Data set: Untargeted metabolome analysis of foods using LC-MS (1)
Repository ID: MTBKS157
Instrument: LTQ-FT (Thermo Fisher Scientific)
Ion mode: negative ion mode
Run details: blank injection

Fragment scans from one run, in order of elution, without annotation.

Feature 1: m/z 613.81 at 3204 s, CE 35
pic 413.06 / 11; pic 456.03 / 8; pic 473.03 / 15; pic 475.02 / 26; pic 500.24 / 12; pic 507.90 / 4;
pic 526.63 / 20; pic 539.55 / 15; pic 542.03 / 22; pic 549.33 / 6; pic 552.38 / 6; pic 566.00 / 21;
pic 567.77 / 35; pic 594.76 / 100; pic 595.52 / 89; pic 596.13 / 52; pic 597.02 / 12; pic 604.14 / 21

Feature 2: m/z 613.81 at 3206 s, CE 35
pic 309.13 / 6; pic 452.05 / 5; pic 465.26 / 7; pic 471.63 / 7; pic 496.10 / 4; pic 513.03 / 15;
pic 514.74 / 12; pic 528.96 / 22; pic 540.01 / 10; pic 567.85 / 83; pic 570.02 / 13; pic 576.30 / 15;
pic 577.65 / 12; pic 579.63 / 6; pic 593.42 / 23; pic 594.91 / 47; pic 596.40 / 13; pic 604.56 / 100

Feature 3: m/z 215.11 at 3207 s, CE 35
pic 74.97 / 9; pic 92.99 / 13; pic 129.03 / 6; pic 155.10 / 12; pic 169.00 / 3; pic 171.14 / 42;
pic 173.09 / 6; pic 179.06 / 3; pic 197.13 / 32; pic 199.12 / 100

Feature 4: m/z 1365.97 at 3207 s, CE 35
pic 1206.28 / 100

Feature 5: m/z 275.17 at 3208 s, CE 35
pic 231.03 / 4; pic 239.10 / 3; pic 257.14 / 100; pic 259.25 / 6

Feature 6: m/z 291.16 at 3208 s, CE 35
pic 179.23 / 11; pic 195.18 / 6; pic 213.26 / 5; pic 229.14 / 20; pic 231.04 / 3; pic 247.19 / 8;
pic 252.87 / 4; pic 255.27 / 8; pic 272.82 / 100; pic 273.42 / 48; pic 282.99 / 13; pic 287.10 / 6

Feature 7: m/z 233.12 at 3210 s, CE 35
pic 215.07 / 100

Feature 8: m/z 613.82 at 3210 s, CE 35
pic 185.85 / 20; pic 456.96 / 38; pic 471.85 / 11; pic 492.30 / 19; pic 496.19 / 22; pic 516.77 / 32;
pic 519.88 / 30; pic 524.19 / 18; pic 533.52 / 38; pic 539.39 / 31; pic 567.37 / 100; pic 568.32 / 19;
pic 590.61 / 14; pic 592.90 / 19; pic 595.81 / 39; pic 603.91 / 21; pic 606.52 / 11; pic 613.99 / 22

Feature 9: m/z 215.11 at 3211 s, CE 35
pic 74.80 / 7; pic 92.94 / 12; pic 137.08 / 5; pic 155.14 / 15; pic 169.03 / 9; pic 171.10 / 36;
pic 179.27 / 3; pic 186.97 / 3; pic 197.16 / 43; pic 199.11 / 100

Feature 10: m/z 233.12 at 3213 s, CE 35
pic 215.11 / 100

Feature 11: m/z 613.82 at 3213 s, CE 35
pic 357.26 / 14; pic 410.99 / 16; pic 440.02 / 14; pic 483.43 / 25; pic 520.16 / 26; pic 539.14 / 22;
pic 542.38 / 38; pic 552.32 / 20; pic 557.00 / 25; pic 567.80 / 100; pic 575.29 / 14; pic 577.08 / 51;
pic 584.13 / 18; pic 589.93 / 38; pic 595.01 / 30; pic 596.22 / 55; pic 596.85 / 50; pic 604.45 / 19

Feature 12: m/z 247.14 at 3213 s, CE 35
pic 229.20 / 100; pic 231.19 / 5

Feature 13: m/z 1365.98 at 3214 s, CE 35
pic 1206.39 / 84; pic 1263.26 / 61; pic 1306.31 / 100

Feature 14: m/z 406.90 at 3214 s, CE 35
pic 195.17 / 5; pic 245.49 / 4; pic 293.05 / 23; pic 310.92 / 100; pic 361.11 / 21; pic 363.33 / 8;
pic 371.13 / 12; pic 377.31 / 3; pic 389.02 / 31

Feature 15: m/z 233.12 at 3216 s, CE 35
pic 215.09 / 100; pic 217.06 / 4

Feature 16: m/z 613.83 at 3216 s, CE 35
pic 240.95 / 19; pic 365.60 / 31; pic 476.99 / 14; pic 517.51 / 19; pic 520.84 / 52; pic 537.45 / 31;
pic 545.53 / 15; pic 553.44 / 18; pic 567.30 / 44; pic 568.00 / 20; pic 569.65 / 26; pic 577.19 / 25;
pic 595.53 / 100; pic 596.15 / 27; pic 598.21 / 37; pic 599.18 / 16; pic 604.15 / 69; pic 605.58 / 53

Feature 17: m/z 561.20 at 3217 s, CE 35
pic 329.15 / 9; pic 341.32 / 6; pic 401.00 / 7; pic 415.69 / 9; pic 431.31 / 13; pic 445.85 / 10;
pic 464.69 / 15; pic 466.15 / 27; pic 470.93 / 12; pic 508.44 / 10; pic 514.96 / 100; pic 517.15 / 8;
pic 523.56 / 8; pic 527.49 / 27; pic 537.69 / 7; pic 538.60 / 7; pic 539.39 / 9; pic 542.96 / 71

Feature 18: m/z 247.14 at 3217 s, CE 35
pic 229.15 / 100

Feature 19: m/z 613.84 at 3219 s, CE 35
pic 400.03 / 22; pic 441.95 / 31; pic 498.56 / 43; pic 500.21 / 24; pic 518.25 / 59; pic 519.27 / 34;
pic 522.25 / 19; pic 550.45 / 34; pic 567.15 / 79; pic 568.01 / 38; pic 569.85 / 45; pic 576.22 / 36;
pic 594.07 / 22; pic 595.04 / 50; pic 595.90 / 66; pic 596.56 / 100; pic 599.19 / 27; pic 604.58 / 50

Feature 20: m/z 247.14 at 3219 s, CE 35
pic 229.23 / 100

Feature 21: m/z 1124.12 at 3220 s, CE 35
pic 871.56 / 58; pic 1055.04 / 100

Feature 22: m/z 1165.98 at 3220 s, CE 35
pic 906.00 / 56; pic 1006.23 / 100; pic 1166.25 / 13

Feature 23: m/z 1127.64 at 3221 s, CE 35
pic 789.54 / 21; pic 924.71 / 55; pic 1075.95 / 100

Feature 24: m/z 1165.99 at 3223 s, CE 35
pic 1006.03 / 100; pic 1121.51 / 10; pic 1123.58 / 7

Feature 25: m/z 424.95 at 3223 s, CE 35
pic 267.35 / 6; pic 269.11 / 7; pic 277.12 / 11; pic 292.64 / 22; pic 303.13 / 13; pic 313.24 / 13;
pic 339.53 / 6; pic 352.89 / 7; pic 357.04 / 7; pic 360.92 / 23; pic 363.35 / 20; pic 374.87 / 9;
pic 379.09 / 19; pic 380.94 / 14; pic 406.16 / 7; pic 407.09 / 100; pic 409.83 / 7; pic 416.00 / 37

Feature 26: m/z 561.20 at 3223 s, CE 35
pic 333.40 / 15; pic 415.67 / 14; pic 419.69 / 11; pic 469.30 / 19; pic 493.12 / 13; pic 498.64 / 13;
pic 510.16 / 16; pic 515.05 / 66; pic 515.82 / 19; pic 519.25 / 20; pic 526.32 / 23; pic 531.87 / 19;
pic 537.71 / 44; pic 538.72 / 36; pic 541.12 / 14; pic 542.69 / 100; pic 543.44 / 19; pic 551.92 / 13

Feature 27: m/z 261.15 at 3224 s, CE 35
pic 214.98 / 4; pic 217.06 / 4; pic 243.07 / 100

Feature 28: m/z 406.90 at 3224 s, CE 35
pic 292.93 / 23; pic 311.02 / 100; pic 360.41 / 7; pic 361.21 / 10; pic 363.18 / 6; pic 371.13 / 6;
pic 388.20 / 4; pic 389.14 / 33

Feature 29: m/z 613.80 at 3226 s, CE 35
pic 454.19 / 15; pic 489.57 / 33; pic 520.72 / 16; pic 536.96 / 15; pic 545.57 / 15; pic 549.95 / 14;
pic 554.60 / 24; pic 559.70 / 15; pic 565.84 / 19; pic 567.09 / 34; pic 568.22 / 24; pic 577.10 / 35;
pic 581.41 / 14; pic 589.57 / 23; pic 594.91 / 100; pic 596.40 / 73; pic 597.38 / 30; pic 604.93 / 38

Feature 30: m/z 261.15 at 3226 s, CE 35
pic 243.24 / 100

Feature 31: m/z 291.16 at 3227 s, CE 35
pic 179.08 / 4; pic 213.12 / 7; pic 229.18 / 8; pic 244.87 / 8; pic 247.06 / 10; pic 255.18 / 10;
pic 257.10 / 7; pic 271.91 / 11; pic 273.22 / 100

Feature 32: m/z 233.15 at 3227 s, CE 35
pic 215.18 / 100

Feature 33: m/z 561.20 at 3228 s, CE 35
pic 318.20 / 38; pic 353.25 / 9; pic 375.41 / 15; pic 460.17 / 11; pic 476.88 / 52; pic 486.28 / 38;
pic 503.17 / 100; pic 514.76 / 76; pic 517.11 / 23; pic 523.34 / 20; pic 525.32 / 61; pic 534.39 / 33;
pic 537.68 / 29; pic 538.86 / 40; pic 542.42 / 57; pic 543.15 / 57; pic 547.83 / 33; pic 552.60 / 18

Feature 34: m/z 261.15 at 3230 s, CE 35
pic 217.08 / 4; pic 243.08 / 100

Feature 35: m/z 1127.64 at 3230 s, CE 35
pic 941.51 / 100; pic 992.05 / 22; pic 1063.50 / 43; pic 1067.14 / 18; pic 1100.52 / 64; pic 1106.29 / 45

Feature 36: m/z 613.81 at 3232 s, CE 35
pic 307.57 / 19; pic 325.14 / 26; pic 425.46 / 16; pic 439.59 / 50; pic 474.16 / 20; pic 528.97 / 17;
pic 543.16 / 30; pic 545.63 / 17; pic 567.03 / 76; pic 569.72 / 33; pic 570.77 / 21; pic 577.91 / 19;
pic 583.34 / 33; pic 591.91 / 23; pic 595.18 / 100; pic 595.86 / 85; pic 597.13 / 30; pic 599.26 / 34

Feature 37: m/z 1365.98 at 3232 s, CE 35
pic 1323.33 / 100

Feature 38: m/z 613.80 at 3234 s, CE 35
pic 260.09 / 19; pic 418.92 / 20; pic 455.30 / 24; pic 523.92 / 19; pic 541.46 / 37; pic 545.62 / 73;
pic 549.17 / 30; pic 566.13 / 56; pic 567.13 / 71; pic 567.95 / 49; pic 578.78 / 34; pic 581.61 / 72;
pic 594.23 / 56; pic 595.94 / 100; pic 596.97 / 38; pic 604.13 / 31; pic 604.81 / 77; pic 613.99 / 16

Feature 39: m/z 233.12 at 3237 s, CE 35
pic 189.00 / 3; pic 215.16 / 100; pic 233.03 / 3

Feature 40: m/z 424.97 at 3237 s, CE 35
pic 215.06 / 24; pic 277.19 / 46; pic 300.06 / 25; pic 309.20 / 23; pic 320.62 / 33; pic 330.19 / 62;
pic 344.56 / 29; pic 351.34 / 39; pic 356.95 / 74; pic 369.96 / 23; pic 379.27 / 89; pic 380.41 / 53;
pic 381.21 / 46; pic 389.49 / 39; pic 406.29 / 90; pic 407.27 / 100; pic 409.13 / 54; pic 418.96 / 52

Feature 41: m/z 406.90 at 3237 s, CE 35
pic 218.41 / 3; pic 293.17 / 16; pic 310.92 / 100; pic 317.00 / 5; pic 360.13 / 7; pic 360.98 / 9;
pic 361.77 / 3; pic 363.09 / 13; pic 371.13 / 11; pic 388.91 / 46; pic 389.53 / 9

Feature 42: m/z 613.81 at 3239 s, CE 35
pic 225.89 / 9; pic 343.06 / 44; pic 431.04 / 12; pic 485.17 / 39; pic 513.11 / 22; pic 517.31 / 65;
pic 545.09 / 15; pic 552.17 / 15; pic 558.00 / 9; pic 566.57 / 34; pic 568.11 / 100; pic 569.18 / 10;
pic 576.37 / 11; pic 580.99 / 15; pic 590.97 / 26; pic 595.06 / 48; pic 595.77 / 11; pic 596.94 / 25

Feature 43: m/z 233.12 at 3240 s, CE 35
pic 188.91 / 5; pic 215.11 / 100

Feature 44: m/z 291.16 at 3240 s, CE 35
pic 213.18 / 5; pic 229.18 / 19; pic 247.09 / 6; pic 255.26 / 8; pic 273.20 / 100

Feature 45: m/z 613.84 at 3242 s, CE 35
pic 314.26 / 14; pic 407.40 / 20; pic 433.34 / 32; pic 510.65 / 9; pic 528.59 / 68; pic 533.05 / 34;
pic 550.12 / 13; pic 554.86 / 29; pic 557.40 / 11; pic 559.10 / 49; pic 567.07 / 22; pic 575.42 / 25;
pic 595.35 / 100; pic 597.71 / 20; pic 604.76 / 60; pic 605.93 / 17

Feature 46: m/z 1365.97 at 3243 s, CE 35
pic 1304.52 / 100; pic 1307.08 / 91; pic 1345.99 / 82

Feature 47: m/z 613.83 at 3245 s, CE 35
pic 365.94 / 15; pic 443.44 / 8; pic 471.69 / 28; pic 517.09 / 58; pic 518.23 / 13; pic 525.11 / 10;
pic 527.46 / 33; pic 541.69 / 36; pic 567.30 / 100; pic 568.06 / 29; pic 568.99 / 39; pic 571.22 / 17;
pic 572.65 / 11; pic 575.86 / 9; pic 595.11 / 36; pic 596.10 / 66; pic 596.88 / 22; pic 604.40 / 41

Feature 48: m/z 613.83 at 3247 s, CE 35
pic 218.08 / 49; pic 251.92 / 13; pic 455.63 / 34; pic 456.25 / 32; pic 463.85 / 14; pic 481.21 / 27;
pic 522.20 / 28; pic 529.13 / 13; pic 560.13 / 23; pic 567.62 / 52; pic 570.08 / 66; pic 575.11 / 21;
pic 577.43 / 19; pic 590.39 / 15; pic 592.44 / 33; pic 593.30 / 22; pic 595.75 / 25; pic 613.95 / 100

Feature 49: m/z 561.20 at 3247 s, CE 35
pic 200.12 / 22; pic 305.45 / 19; pic 448.21 / 15; pic 467.47 / 18; pic 476.34 / 20; pic 492.93 / 20;
pic 515.07 / 100; pic 516.26 / 22; pic 517.80 / 24; pic 525.00 / 15; pic 527.04 / 33; pic 528.86 / 20;
pic 531.78 / 41; pic 537.12 / 29; pic 541.11 / 16; pic 542.89 / 92; pic 543.99 / 25; pic 552.36 / 31

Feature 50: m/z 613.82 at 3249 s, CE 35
pic 297.38 / 9; pic 369.22 / 6; pic 397.98 / 10; pic 412.32 / 9; pic 414.97 / 9; pic 423.24 / 15;
pic 485.60 / 19; pic 511.77 / 15; pic 526.46 / 8; pic 545.81 / 6; pic 550.90 / 11; pic 567.15 / 28;
pic 568.05 / 50; pic 570.92 / 14; pic 577.22 / 16; pic 595.29 / 100; pic 596.77 / 8; pic 605.42 / 8

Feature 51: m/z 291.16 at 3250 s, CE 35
pic 195.08 / 5; pic 213.05 / 10; pic 229.29 / 21; pic 247.07 / 8; pic 249.17 / 4; pic 255.28 / 21;
pic 263.08 / 3; pic 272.19 / 5; pic 273.26 / 100

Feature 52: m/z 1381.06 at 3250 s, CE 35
pic 1284.97 / 100

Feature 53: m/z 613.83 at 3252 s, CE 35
pic 331.01 / 24; pic 441.51 / 12; pic 517.15 / 26; pic 543.43 / 18; pic 546.21 / 19; pic 557.14 / 26;
pic 567.07 / 42; pic 567.93 / 40; pic 582.57 / 38; pic 585.76 / 29; pic 591.62 / 19; pic 592.89 / 22;
pic 595.09 / 43; pic 596.30 / 22; pic 599.43 / 12; pic 604.31 / 100; pic 604.94 / 49; pic 605.65 / 22

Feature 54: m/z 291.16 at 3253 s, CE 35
pic 194.89 / 5; pic 213.01 / 6; pic 229.17 / 12; pic 235.08 / 4; pic 245.06 / 7; pic 247.19 / 11;
pic 255.17 / 17; pic 257.26 / 3; pic 272.40 / 10; pic 273.12 / 100

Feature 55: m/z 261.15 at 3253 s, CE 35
pic 214.99 / 8; pic 216.92 / 4; pic 243.14 / 100; pic 245.16 / 4

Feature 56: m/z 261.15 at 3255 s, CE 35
pic 214.95 / 10; pic 216.96 / 5; pic 243.15 / 100

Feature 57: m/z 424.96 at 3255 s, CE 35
pic 172.76 / 21; pic 237.03 / 24; pic 255.49 / 11; pic 260.29 / 16; pic 311.16 / 27; pic 316.93 / 18;
pic 325.19 / 11; pic 329.67 / 28; pic 342.34 / 27; pic 366.18 / 24; pic 367.04 / 24; pic 371.12 / 24;
pic 379.14 / 40; pic 381.16 / 74; pic 386.73 / 47; pic 389.10 / 54; pic 394.31 / 13; pic 406.91 / 100

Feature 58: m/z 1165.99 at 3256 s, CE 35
pic 741.48 / 4; pic 806.04 / 6; pic 1006.16 / 100; pic 1121.78 / 14; pic 1129.58 / 11

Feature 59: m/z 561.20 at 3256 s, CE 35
pic 269.24 / 25; pic 295.07 / 16; pic 430.09 / 13; pic 458.87 / 13; pic 463.02 / 24; pic 475.91 / 23;
pic 476.66 / 21; pic 488.90 / 21; pic 493.88 / 31; pic 498.50 / 17; pic 515.06 / 54; pic 517.95 / 22;
pic 520.52 / 13; pic 532.15 / 18; pic 542.88 / 100; pic 543.77 / 23; pic 552.23 / 35; pic 560.81 / 17

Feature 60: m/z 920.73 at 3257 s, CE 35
pic 586.74 / 11; pic 648.50 / 9; pic 770.61 / 11; pic 772.51 / 21; pic 774.98 / 44; pic 804.77 / 15;
pic 817.35 / 7; pic 818.22 / 11; pic 874.29 / 22; pic 876.80 / 23; pic 890.61 / 28; pic 892.12 / 47;
pic 898.87 / 100; pic 900.68 / 61; pic 902.52 / 9; pic 920.91 / 86

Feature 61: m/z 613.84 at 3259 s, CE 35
pic 365.17 / 13; pic 367.19 / 10; pic 401.35 / 13; pic 513.10 / 21; pic 517.27 / 17; pic 538.21 / 10;
pic 541.52 / 14; pic 550.09 / 26; pic 551.32 / 50; pic 567.60 / 43; pic 569.12 / 20; pic 576.67 / 13;
pic 587.92 / 9; pic 589.82 / 27; pic 593.06 / 13; pic 595.13 / 100; pic 596.13 / 13; pic 597.00 / 25

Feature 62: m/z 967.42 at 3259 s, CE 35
pic 542.14 / 29; pic 807.33 / 100; pic 829.71 / 11; pic 929.32 / 75; pic 931.62 / 26; pic 941.78 / 24;
pic 948.22 / 86

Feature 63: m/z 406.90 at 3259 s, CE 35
pic 293.00 / 22; pic 305.32 / 4; pic 310.97 / 100; pic 315.38 / 5; pic 327.66 / 5; pic 334.06 / 4;
pic 360.47 / 9; pic 361.26 / 8; pic 386.29 / 4; pic 389.05 / 30

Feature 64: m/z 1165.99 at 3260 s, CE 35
pic 806.16 / 8; pic 938.93 / 10; pic 966.05 / 21; pic 1006.12 / 100; pic 1041.73 / 6

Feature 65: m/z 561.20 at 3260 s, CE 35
pic 379.64 / 9; pic 419.26 / 13; pic 460.02 / 34; pic 461.26 / 26; pic 465.46 / 10; pic 487.01 / 39;
pic 492.77 / 10; pic 497.14 / 23; pic 501.80 / 31; pic 513.10 / 10; pic 515.03 / 100; pic 517.11 / 28;
pic 519.13 / 9; pic 523.41 / 11; pic 525.68 / 13; pic 533.10 / 13; pic 542.62 / 46; pic 557.26 / 6

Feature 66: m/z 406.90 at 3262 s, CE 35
pic 277.15 / 4; pic 293.10 / 8; pic 310.98 / 100; pic 343.32 / 9; pic 360.64 / 23; pic 379.03 / 3;
pic 388.87 / 23

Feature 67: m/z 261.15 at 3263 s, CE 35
pic 214.97 / 5; pic 217.06 / 5; pic 243.19 / 100

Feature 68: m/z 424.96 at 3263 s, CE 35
pic 219.93 / 12; pic 229.05 / 28; pic 260.13 / 11; pic 299.05 / 43; pic 322.25 / 16; pic 330.35 / 21;
pic 350.02 / 12; pic 356.82 / 57; pic 378.07 / 21; pic 379.01 / 70; pic 380.25 / 12; pic 381.36 / 47;
pic 387.27 / 17; pic 389.23 / 16; pic 393.54 / 18; pic 394.19 / 18; pic 406.78 / 100; pic 415.91 / 73

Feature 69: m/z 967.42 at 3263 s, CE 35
pic 629.12 / 30; pic 880.82 / 22; pic 935.85 / 22; pic 940.45 / 68; pic 948.56 / 100; pic 952.61 / 89

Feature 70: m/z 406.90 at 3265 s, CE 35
pic 292.97 / 10; pic 311.05 / 100; pic 360.27 / 5; pic 361.22 / 6; pic 387.39 / 5; pic 388.80 / 20;
pic 389.50 / 3; pic 398.09 / 3

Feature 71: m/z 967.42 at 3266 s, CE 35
pic 647.12 / 65; pic 806.03 / 43; pic 863.34 / 16; pic 869.41 / 20; pic 895.26 / 39; pic 899.04 / 17;
pic 923.52 / 100; pic 930.02 / 48; pic 949.30 / 81; pic 957.86 / 23; pic 967.47 / 94

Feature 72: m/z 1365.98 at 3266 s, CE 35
pic 1105.97 / 31; pic 1205.97 / 100

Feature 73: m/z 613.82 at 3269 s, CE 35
pic 183.34 / 30; pic 284.80 / 26; pic 357.59 / 30; pic 378.40 / 38; pic 440.03 / 41; pic 452.14 / 29;
pic 485.55 / 58; pic 499.16 / 37; pic 539.13 / 100; pic 543.38 / 33; pic 562.87 / 41; pic 567.00 / 66;
pic 567.81 / 57; pic 581.56 / 37; pic 595.32 / 65; pic 596.76 / 52; pic 600.53 / 28; pic 601.56 / 40

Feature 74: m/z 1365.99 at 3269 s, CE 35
pic 1166.37 / 100
